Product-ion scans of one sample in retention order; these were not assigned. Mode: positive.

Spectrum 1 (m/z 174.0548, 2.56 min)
peak_mz	Height
174.055	100
146.060	41

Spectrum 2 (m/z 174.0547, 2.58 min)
peak_mz	Height
174.055	100
146.060	39

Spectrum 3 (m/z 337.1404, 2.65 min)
peak_mz	Height
337.141	100
305.112	6
319.130	5
275.138	2
293.148	1
319.166	1
291.133	1
261.122	1
247.143	1
319.093	1
277.119	1

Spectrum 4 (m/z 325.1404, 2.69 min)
peak_mz	Height
325.141	100
307.130	12
307.167	8
310.153	6
243.129	4
176.971	3
190.143	3
233.097	3
159.014	3
213.032	3
101.037	3
109.854	3
54.973	3

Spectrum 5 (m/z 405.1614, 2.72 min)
peak_mz	Height
405.165	100
286.102	43
387.158	8
256.092	5
373.106	4
154.061	3
387.119	3
345.147	3
238.082	2
387.193	2
359.162	2
227.051	2
373.145	2
146.081	2
343.167	2
359.126	2
196.073	2
361.178	1

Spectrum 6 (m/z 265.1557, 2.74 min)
peak_mz	Height
265.153	100
247.143	24
247.110	2
72.082	1
248.090	1
233.128	1
233.092	1
72.078	1
248.123	1

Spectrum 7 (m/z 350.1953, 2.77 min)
peak_mz	Height
350.197	100
332.186	2

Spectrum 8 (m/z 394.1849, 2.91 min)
peak_mz	Height
394.183	100
244.212	29
114.102	10
376.140	8
236.069	7
362.168	4
358.131	3
373.229	2
160.980	2
77.938	2
263.134	2
323.224	2
334.132	2
90.973	2
376.182	2
216.877	2
220.797	2
146.157	2

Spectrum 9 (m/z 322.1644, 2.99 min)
peak_mz	Height
322.166	100
304.120	3
276.125	1
304.083	1
304.158	1
276.089	1
276.161	1
304.192	1
125.885	1

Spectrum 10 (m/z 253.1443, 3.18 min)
peak_mz	Height
253.141	100
235.109	2
235.133	2
193.098	1
225.087	1
225.125	1
221.092	1
207.116	1
208.096	1
207.097	1
235.147	1
193.085	1
236.091	1
211.111	1
189.090	1
133.075	1
236.127	1
209.130	1

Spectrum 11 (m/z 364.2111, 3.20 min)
peak_mz	Height
364.213	100
332.185	3
346.131	3
195.076	2
275.052	2
346.168	2
318.136	1
304.124	1
346.204	1
332.120	1
332.154	1
347.162	1
319.132	1
169.098	1
347.125	1
328.120	1

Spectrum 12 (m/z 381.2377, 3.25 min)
peak_mz	Height
381.240	100
246.184	11
229.158	4
105.069	2
201.163	2
119.085	2
363.157	2
349.139	1
211.148	1
109.101	1
363.118	1
363.229	1
68.892	1
145.103	1
95.085	1
177.833	1

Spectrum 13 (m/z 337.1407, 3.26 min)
peak_mz	Height
337.138	100
319.127	15
305.112	15
305.148	7
319.164	7
277.117	4
291.132	4
287.100	3
320.111	3
301.116	2
273.086	2
275.139	2
319.091	2
293.148	2
309.145	1
263.102	1
287.137	1
273.123	1

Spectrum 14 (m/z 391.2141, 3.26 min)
peak_mz	Height
373.141	100
373.179	45
359.125	39
359.162	28
341.115	27
331.131	26
345.146	21
322.106	11
76.981	11
347.199	10
171.087	10
384.708	10
90.086	10
113.886	9
87.041	9
105.928	9
107.050	8
96.105	8

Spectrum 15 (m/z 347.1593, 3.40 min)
peak_mz	Height
347.161	100
315.133	37
329.150	2

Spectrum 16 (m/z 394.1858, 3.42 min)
peak_mz	Height
394.180	100
244.212	44
114.102	6
376.178	3
236.069	3
320.187	3
362.129	3
376.214	3
376.141	3
348.146	3
330.136	2
150.806	2
362.167	1

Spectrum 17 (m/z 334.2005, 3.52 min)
peak_mz	Height
334.202	100
316.190	1

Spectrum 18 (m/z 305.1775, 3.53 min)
peak_mz	Height
245.091	100
287.141	23
273.125	20
277.122	9
259.145	8
273.089	5
287.105	5
99.081	5
245.131	5

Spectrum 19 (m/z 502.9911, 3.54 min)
peak_mz	Height
345.129	100
485.198	37
403.357	18
251.234	18
429.148	17
246.203	17
255.905	16
185.039	16
134.114	16
424.084	15
500.914	15
109.962	15
142.833	15
100.089	14
60.079	14
59.024	13

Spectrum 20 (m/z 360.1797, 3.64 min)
peak_mz	Height
360.180	100
342.173	1

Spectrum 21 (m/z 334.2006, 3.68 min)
peak_mz	Height
334.200	100
316.189	2

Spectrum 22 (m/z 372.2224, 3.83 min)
peak_mz	Height
372.217	100
259.202	3
355.258	2
354.187	1
354.138	1
237.118	1
242.174	1
148.192	1
62.934	1
108.024	1
193.900	1
354.228	1
173.928	1
173.940	1
240.935	1
63.089	1

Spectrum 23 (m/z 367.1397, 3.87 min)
peak_mz	Height
322.139	100

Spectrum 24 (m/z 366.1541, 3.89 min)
peak_mz	Height
322.139	100

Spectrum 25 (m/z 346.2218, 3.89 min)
peak_mz	Height
346.203	100
346.238	47
346.167	22
346.129	8
346.081	5
345.224	1

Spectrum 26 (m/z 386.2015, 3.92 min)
peak_mz	Height
386.203	100
368.157	3
250.155	2
117.054	2
316.309	1
88.117	1
304.187	1
185.864	1
144.103	1
108.105	1

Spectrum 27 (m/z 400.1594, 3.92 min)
peak_mz	Height
382.181	100
382.141	62
368.163	56
364.135	46
382.225	43
319.118	43
337.129	38
365.123	38
354.139	35
364.176	34
269.120	30
286.049	29
372.111	25
364.212	25
229.123	24
365.159	24
108.959	23
81.030	22

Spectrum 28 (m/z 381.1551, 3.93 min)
peak_mz	Height
349.140	100
363.155	71
349.176	45
363.193	42
321.145	35
331.127	32
307.128	20
335.161	20
339.155	20
303.131	18
349.099	18
363.233	14
363.119	12
289.116	10
353.176	10
101.059	10
219.113	10
196.096	10

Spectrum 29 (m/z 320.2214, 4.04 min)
peak_mz	Height
320.224	100
278.210	1
288.120	1
260.201	1
302.210	1

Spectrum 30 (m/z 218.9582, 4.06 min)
peak_mz	Height
200.948	100
218.958	10

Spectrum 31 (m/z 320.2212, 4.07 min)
peak_mz	Height
320.223	100
288.122	2
260.200	2
278.210	2
302.207	1
288.160	1

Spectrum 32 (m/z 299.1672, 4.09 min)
peak_mz	Height
299.169	100
173.132	13
123.116	8
131.015	6
143.016	5
233.153	5
95.085	5
163.148	4
107.085	4
93.069	4
163.075	3
187.148	3
191.142	3
121.100	3
81.069	3
253.123	2
149.132	2
151.075	2

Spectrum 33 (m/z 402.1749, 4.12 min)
peak_mz	Height
236.149	100
384.152	60
356.151	36
400.197	36
284.792	36
79.008	32
103.115	31
80.899	30
88.972	29

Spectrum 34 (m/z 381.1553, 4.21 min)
peak_mz	Height
381.153	100
349.177	56
243.079	40
325.123	18
301.072	18
349.142	15
165.068	14
363.192	13
363.149	10
349.103	9
363.235	9
321.145	9
96.884	7
307.175	7
293.914	6
129.118	6
275.272	6
141.951	6

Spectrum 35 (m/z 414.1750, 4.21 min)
peak_mz	Height
396.194	100
396.248	97
396.156	80
382.147	63
53.052	40
276.871	38
197.900	36
386.166	36
142.012	34
370.213	34
378.228	33
162.852	33
275.710	32
158.183	32

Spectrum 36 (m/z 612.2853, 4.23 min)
peak_mz	Height
480.268	100
594.285	49
524.260	34
245.218	25
251.235	25
593.274	24
292.887	24
109.892	23
131.121	23
235.264	23
261.997	22
168.068	22
176.052	22
544.441	22
354.725	22
472.855	21
549.202	21
87.891	21

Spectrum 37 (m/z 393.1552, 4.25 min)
peak_mz	Height
375.153	100
361.139	84
375.194	72
333.144	45
361.178	37
319.127	27
180.102	26
150.007	20
327.358	19
384.000	18
128.918	18
381.153	18
357.190	16
233.092	16
174.845	16
112.941	15
160.082	15
62.050	15

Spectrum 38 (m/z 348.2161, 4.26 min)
peak_mz	Height
348.218	100
316.189	4

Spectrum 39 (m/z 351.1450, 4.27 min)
peak_mz	Height
319.164	100
319.127	58
287.138	52
291.134	36
333.181	32
165.067	32
333.143	28
130.135	13
161.038	13
259.105	12
309.143	12
263.104	12
197.218	11
74.014	11
95.989	11
58.986	11
114.841	11

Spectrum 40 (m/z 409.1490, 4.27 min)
peak_mz	Height
409.151	100
377.174	18
391.189	18
377.135	12
321.086	11
349.140	8
365.075	7
391.148	6
340.124	5
359.124	5
285.146	4
245.936	4
171.834	4
319.165	4
382.238	4
296.887	4
197.850	4
395.776	4

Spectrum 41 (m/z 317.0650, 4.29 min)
peak_mz	Height
317.064	100
302.041	28

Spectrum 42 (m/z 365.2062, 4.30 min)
peak_mz	Height
365.208	100
333.143	1
347.161	1
337.141	1
347.200	1
291.135	1
347.121	1
305.116	1

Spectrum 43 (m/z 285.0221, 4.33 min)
peak_mz	Height
156.011	100
108.044	10
174.022	4
130.016	3

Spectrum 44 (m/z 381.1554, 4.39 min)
peak_mz	Height
349.178	100
363.231	82
349.142	80
363.157	58
353.144	57
321.146	52
363.190	46
301.070	40
317.119	32
170.986	29
293.226	29
196.129	28
196.030	27
265.809	27
54.061	26
64.018	26
246.184	25
52.005	25

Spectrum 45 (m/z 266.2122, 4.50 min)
peak_mz	Height
266.210	100
266.015	21
266.083	10
266.107	7
266.189	3
266.180	3
266.174	2
266.155	2
265.093	1
265.190	1

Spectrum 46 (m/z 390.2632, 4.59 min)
peak_mz	Height
390.266	100
360.251	3
290.212	1
358.167	1
207.870	1
134.840	1

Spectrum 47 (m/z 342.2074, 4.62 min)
peak_mz	Height
342.205	100
176.106	10
310.129	1
324.138	1
274.201	1
324.219	1
292.119	1
182.118	1
282.133	1
228.160	1
206.139	1
325.129	1
250.108	1
306.172	1
306.134	1
310.170	1
310.206	1
278.103	1

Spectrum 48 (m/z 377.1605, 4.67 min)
peak_mz	Height
345.144	100
317.112	46
219.112	45
359.157	41
345.184	39
317.148	32
359.197	32
140.067	22
303.135	22
335.125	21
308.749	20
362.115	20
295.675	20
285.126	19
274.055	19
133.953	18
282.736	18
161.817	17

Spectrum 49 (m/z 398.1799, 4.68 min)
peak_mz	Height
380.164	100
140.142	86
324.147	75
349.249	54
201.042	54
366.149	52
370.094	51
338.108	51
90.947	49
58.918	48
307.015	45
262.997	44
79.053	43
141.882	43
299.760	43
370.134	42
136.060	42
296.348	40

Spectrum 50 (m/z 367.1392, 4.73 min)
peak_mz	Height
331.193	100
335.161	73
293.154	51
307.132	49
335.128	49
316.895	39
349.213	39
278.162	35
87.906	35
118.913	34
339.737	33
183.117	33
125.872	32
115.873	32
78.036	32
70.986	31
56.070	29
97.866	29

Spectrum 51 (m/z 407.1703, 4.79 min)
peak_mz	Height
407.176	100
389.208	9
375.161	9
347.120	6
389.168	5
347.159	4
375.116	4
375.193	4
361.171	3
147.079	3
327.117	3
255.139	3
393.121	2
241.051	2
60.080	2
90.085	2
165.064	2
333.143	2

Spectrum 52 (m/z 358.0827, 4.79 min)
peak_mz	Height
158.072	100
326.178	66
298.122	46
218.095	29
266.906	28
224.991	28
154.827	27
150.041	27
247.109	25
229.860	24
93.127	24
170.861	24
60.938	23
62.954	23
111.000	23
64.072	22
51.960	20

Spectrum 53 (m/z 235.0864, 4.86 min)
peak_mz	Height
235.086	100
224.062	1
207.092	1

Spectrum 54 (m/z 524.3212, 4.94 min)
peak_mz	Height
524.325	100
506.310	94
110.096	18
450.320	16
488.299	11
506.244	3

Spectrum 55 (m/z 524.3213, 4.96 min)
peak_mz	Height
524.325	100
506.310	70
450.319	13
488.300	10
110.096	10
506.209	3
96.081	3
506.239	3

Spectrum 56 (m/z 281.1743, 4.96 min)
peak_mz	Height
281.174	100
263.163	10

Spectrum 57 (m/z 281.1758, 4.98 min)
peak_mz	Height
281.174	100
263.164	11
264.167	2

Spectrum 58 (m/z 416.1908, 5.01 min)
peak_mz	Height
291.194	100
193.121	82
175.112	39
130.904	25
122.018	25
175.803	24
194.186	24
108.980	22
277.867	22
338.145	22
72.907	22
323.126	21
402.126	21
142.010	21
199.076	21
128.051	20

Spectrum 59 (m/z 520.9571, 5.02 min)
peak_mz	Height
502.220	100
199.079	68
489.190	65
305.156	53
477.673	47
104.106	45
476.244	45
331.941	43
83.018	43
166.086	43
297.070	42
389.161	42

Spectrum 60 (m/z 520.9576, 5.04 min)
peak_mz	Height
365.169	100
476.240	88
502.231	76
488.237	58
149.082	44
455.503	44
143.086	44
263.126	42
305.148	41
168.137	41
499.354	40
245.116	39
89.043	39
101.102	39
436.127	36
246.734	36
79.016	34
458.250	34

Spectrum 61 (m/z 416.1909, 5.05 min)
peak_mz	Height
192.138	100
128.109	78
398.157	77
88.019	76
346.775	75
67.945	72
95.986	71
335.343	68
163.068	67
356.160	67
100.034	66
341.314	65
318.278	64
141.929	62
51.929	61
68.987	56

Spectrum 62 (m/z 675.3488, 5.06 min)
peak_mz	Height
675.347	100
601.346	21
176.106	13
75.037	4
602.346	2
206.117	2
234.111	2
177.112	1
75.042	1

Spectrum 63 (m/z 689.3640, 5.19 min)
peak_mz	Height
689.362	100
248.127	18
615.363	17
190.122	16
220.133	9
616.365	8
307.163	2
197.050	2
429.363	2
292.140	2
413.146	1
243.918	1
276.844	1
120.012	1
69.887	1
120.061	1
152.863	1
89.118	1

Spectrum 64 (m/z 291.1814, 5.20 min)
peak_mz	Height
281.038	100
271.017	53
263.106	48
263.143	47
273.123	45
285.034	42
289.029	41
231.101	32
268.029	24
267.021	22
247.111	20
259.107	20
273.150	19
217.084	19
279.022	19
231.138	18
263.068	18
235.111	16

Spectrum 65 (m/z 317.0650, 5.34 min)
peak_mz	Height
317.065	100
302.042	16

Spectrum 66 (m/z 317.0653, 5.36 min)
peak_mz	Height
317.065	100
302.042	15

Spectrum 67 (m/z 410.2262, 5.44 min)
peak_mz	Height
410.227	100
372.252	2
154.086	1
373.256	1
310.174	1

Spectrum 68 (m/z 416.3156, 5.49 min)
peak_mz	Height
416.318	100
186.127	3
226.158	2
398.303	2
380.292	1
318.279	1
262.179	1
214.158	1
384.151	1
215.165	1
188.143	1
398.231	1
150.001	1
95.091	1
410.229	1
362.123	1
70.928	1
146.153	1

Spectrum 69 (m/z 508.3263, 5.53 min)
peak_mz	Height
508.328	100
490.314	68
434.325	14
110.096	10
472.304	10
416.315	2

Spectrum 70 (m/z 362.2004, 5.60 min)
peak_mz	Height
298.200	100
280.192	16

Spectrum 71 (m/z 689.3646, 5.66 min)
peak_mz	Height
689.362	100
601.346	30
176.106	23
234.113	3
206.117	2
177.114	1
602.349	1
216.102	1

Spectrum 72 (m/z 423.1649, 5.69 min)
peak_mz	Height
423.161	100
391.146	8
363.154	6
363.118	6
388.304	2
220.983	2
175.936	2
169.152	2
349.141	2
317.349	2
142.061	2
85.967	2
80.066	2

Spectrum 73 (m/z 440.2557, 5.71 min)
peak_mz	Height
408.229	100
422.170	15
236.165	9
422.212	5
154.086	5
408.150	4
366.144	3
99.107	3

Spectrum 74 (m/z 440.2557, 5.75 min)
peak_mz	Height
408.230	100
422.213	12
422.293	9
234.148	9
404.280	8
152.070	8
302.019	7
408.165	6
236.164	6
348.146	4
363.146	4
345.134	4
390.203	4
362.161	4
119.085	4
377.162	4
366.156	4
380.174	4

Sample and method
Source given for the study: environmental samples
Mass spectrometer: LTQ Orbitrap Elite
Sample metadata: extract: PPL solid-phase extraction; method: positive mode DDA LC-MS/MS, LTQ Orbitrap Elite; material: seawater dissolved organic matter; setting: coastal pier, diel sampling
Study: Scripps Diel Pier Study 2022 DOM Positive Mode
